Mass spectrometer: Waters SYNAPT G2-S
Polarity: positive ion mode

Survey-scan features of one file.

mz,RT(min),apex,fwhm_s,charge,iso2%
204.134,5.19,1.6e3,5,-,-
127.039,5.19,9.0e2,12,-,-
128.018,5.19,7.6e2,13,-,-
163.978,5.19,7.4e2,10,-,-
285.156,5.19,6.8e2,6,-,-
326.948,5.19,6.7e2,13,-,-
206.102,5.19,5.5e2,10,-,-
273.076,5.21,1.1e3,4,-,-
141.066,5.21,8.9e2,7,-,-
487.062,5.21,7.5e2,4,-,-
227.043,5.21,7.5e2,7,-,-
337.089,5.21,6.9e2,16,-,-
240.054,5.21,5.6e2,10,-,-
130.050,5.21,5.5e2,10,-,-
311.160,5.23,8.7e2,6,-,-
495.925,5.23,6.2e2,9,-,-
705.381,5.23,6.0e2,5,1,-
253.130,5.23,5.4e2,9,-,-
332.956,5.24,2.1e3,3,-,-
211.069,5.24,2.1e3,7,-,-
355.263,5.24,8.7e2,4,-,-
293.064,5.24,5.9e2,12,-,-
148.004,5.24,5.9e2,6,-,-
349.965,5.26,2.6e3,3,-,-
316.982,5.26,2.1e3,4,-,-
249.025,5.26,1.2e3,5,-,-
513.970,5.26,1.2e3,5,-,-
241.119,5.26,1.0e3,7,-,-
562.992,5.26,1.0e3,3,-,-
190.024,5.26,9.1e2,4,-,-
546.953,5.26,8.9e2,4,-,-
136.940,5.26,8.8e2,3,-,-
411.162,5.26,7.7e2,7,-,-
196.106,5.26,7.1e2,3,-,-
325.051,5.26,5.2e2,3,-,-
120.966,5.28,2.9e3,7,-,-
644.994,5.28,1.1e3,5,-,-
162.014,5.28,1.1e3,6,-,-
218.088,5.28,8.9e2,9,-,-
508.991,5.28,5.0e2,15,-,-
702.973,5.30,2.9e3,10,1,-
620.970,5.30,2.8e3,9,-,-
366.975,5.30,1.8e3,9,-,-
261.082,5.30,1.8e3,4,-,-
538.967,5.30,1.7e3,14,-,-
361.050,5.30,1.5e3,4,-,-
643.065,5.30,1.4e3,7,-,-
397.056,5.30,1.3e3,7,-,-
456.965,5.30,1.2e3,9,-,-
561.061,5.30,1.2e3,7,-,-
374.961,5.30,1.0e3,10,-,-
326.019,5.30,1.0e3,4,-,-
344.984,5.30,9.9e2,8,-,-
842.965,5.30,9.7e2,7,-,-
596.474,5.30,9.4e2,11,2,-
772.997,5.30,9.3e2,9,-,-
603.959,5.30,8.1e2,9,-,-
725.068,5.30,7.3e2,7,-,-
239.101,5.30,6.0e2,4,-,-
244.018,5.30,5.2e2,4,-,-
447.135,5.30,5.2e2,4,-,-
759.979,5.31,1.8e3,11,-,-
736.969,5.31,9.0e2,11,-,-
654.964,5.31,8.3e2,9,-,-
490.960,5.31,7.9e2,6,-,-
418.987,5.31,6.8e2,11,-,-
253.048,5.31,5.2e2,17,-,-
479.060,5.31,5.1e2,4,-,-
595.973,5.33,2.7e3,13,1,-
677.976,5.33,2.5e3,10,2,-
636.974,5.33,2.2e3,9,1,-
226.045,5.33,1.8e3,7,-,-
800.980,5.33,1.6e3,9,-,-
841.982,5.33,1.5e3,12,2,-
830.995,5.33,1.3e3,6,1,-
500.991,5.33,1.2e3,10,-,-
748.989,5.33,9.2e2,8,-,-
769.003,5.33,5.1e2,9,-,-
718.976,5.35,2.0e3,8,2,-
818.972,5.35,1.5e3,11,-,-
813.996,5.35,1.1e3,9,2,-
830.990,5.35,1.1e3,8,2,-
772.988,5.35,8.4e2,10,2,-
736.961,5.35,8.3e2,9,-,-
810.008,5.35,8.3e2,8,2,-
842.971,5.35,8.0e2,6,-,-
654.957,5.35,8.0e2,6,-,-
494.034,5.35,6.4e2,7,-,-
353.117,5.35,5.8e2,4,-,-
690.991,5.35,5.4e2,12,-,-
761.516,5.36,1.3e3,8,-,-
731.992,5.36,9.9e2,10,-,-
664.996,5.36,9.4e2,10,-,-
789.991,5.36,8.7e2,9,-,-
760.478,5.36,8.5e2,7,-,-
836.550,5.36,6.5e2,5,-,-
720.011,5.38,1.4e3,8,2,-
256.053,5.38,1.1e3,5,-,-
582.993,5.38,7.5e2,8,-,-
554.971,5.38,7.3e2,9,-,-
836.535,5.38,7.2e2,7,-,-
637.475,5.38,7.1e2,9,2,-
760.485,5.38,5.3e2,10,-,-
570.049,5.41,1.1e3,8,-,-
746.999,5.41,9.5e2,10,-,-
836.011,5.41,6.4e2,8,-,-
384.065,5.41,6.1e2,8,-,-
254.983,5.41,5.4e2,12,-,-
793.511,5.43,2.1e3,4,-,-
785.006,5.43,2.0e3,5,-,-
160.034,5.43,1.6e3,5,-,-
324.040,5.43,1.4e3,5,-,-
752.510,5.43,1.3e3,5,2,-
794.014,5.43,8.2e2,7,1,-
256.067,5.43,7.0e2,7,-,-
710.471,5.43,6.2e2,6,-,-
669.469,5.43,6.1e2,11,-,-
126.021,5.44,2.1e3,4,-,-
685.962,5.44,1.3e3,5,-,-
767.966,5.44,1.2e3,4,-,-
349.965,5.44,1.2e3,4,-,-
185.960,5.44,1.0e3,5,-,-
199.997,5.44,9.4e2,7,-,-
628.472,5.44,8.5e2,7,-,-
811.993,5.44,6.2e2,6,-,-
292.959,5.46,2.1e3,15,-,-
185.029,5.46,2.0e3,6,-,-
702.976,5.46,1.9e3,3,-,-
309.054,5.46,1.7e3,4,-,-
203.052,5.46,1.3e3,8,-,-
593.328,5.46,8.6e2,15,-,-
349.033,5.46,6.3e2,8,-,-
595.044,5.46,5.1e2,4,-,-
450.169,5.48,2.5e3,5,1,-
128.953,5.48,2.4e3,6,-,-
195.024,5.48,2.1e3,4,-,-
263.073,5.48,1.3e3,6,-,-
177.014,5.48,1.1e3,4,-,-
119.008,5.48,9.9e2,3,-,-
315.053,5.48,7.8e2,14,-,-
205.056,5.48,7.3e2,6,-,-
276.093,5.48,6.7e2,18,-,-
202.056,5.48,6.4e2,4,-,-
532.173,5.48,5.3e2,7,-,-
472.150,5.48,5.2e2,8,-,-
248.149,5.50,2.5e3,6,-,-
226.144,5.50,1.7e3,4,-,-
469.074,5.50,1.0e3,4,-,-
379.119,5.50,8.9e2,8,-,-
249.024,5.50,8.6e2,9,-,-
466.145,5.50,7.2e2,3,-,-
150.054,5.50,6.2e2,4,-,-
370.050,5.50,6.1e2,5,-,-
144.927,5.50,5.7e2,7,-,-
467.162,5.51,2.2e3,5,1,-
251.137,5.51,1.3e3,10,-,-
489.143,5.51,1.1e3,4,-,-
218.051,5.51,9.5e2,10,-,-
248.097,5.51,9.1e2,7,-,-
317.109,5.51,8.9e2,3,-,-
158.019,5.51,8.5e2,9,-,-
481.150,5.51,8.2e2,5,-,-
433.143,5.51,5.2e2,27,-,-
267.111,5.51,5.1e2,10,-,-
141.066,5.53,1.8e3,7,1,-
242.051,5.53,1.6e3,9,-,-
239.139,5.53,1.3e3,5,-,-
134.096,5.53,1.2e3,5,-,-
174.014,5.53,7.5e2,7,-,-
263.135,5.53,7.4e2,9,-,-
295.126,5.53,5.7e2,4,-,-
362.370,5.53,5.4e2,11,-,-
483.137,5.53,5.2e2,4,-,-
219.035,5.55,1.3e3,11,-,-
235.009,5.55,7.6e2,8,-,-
242.090,5.55,5.3e2,8,-,-
174.087,5.56,1.5e3,13,-,-
192.024,5.56,1.1e3,9,-,-
309.141,5.56,1.0e3,6,-,-
180.991,5.56,8.8e2,9,-,-
287.160,5.56,8.8e2,5,-,-
331.124,5.56,8.0e2,6,-,-
114.055,5.56,7.9e2,7,-,-
347.122,5.56,6.8e2,7,-,-
252.027,5.56,5.2e2,8,-,-
233.063,5.58,6.5e2,5,-,-
707.130,5.58,5.9e2,5,-,-
162.013,5.58,5.7e2,4,-,-
369.102,5.58,5.2e2,8,-,-
325.139,5.60,1.9e3,5,1,-
226.116,5.60,1.5e3,10,-,-
220.069,5.60,1.1e3,7,-,-
780.150,5.60,7.2e2,10,-,-
245.149,5.60,6.3e2,8,-,-
180.076,5.60,5.6e2,10,-,-
781.148,5.62,6.1e2,12,1,-
266.175,5.62,5.7e2,9,-,-
705.132,5.62,5.1e2,11,1,-
158.129,5.63,7.0e2,8,-,-
176.128,5.65,1.7e3,5,-,-
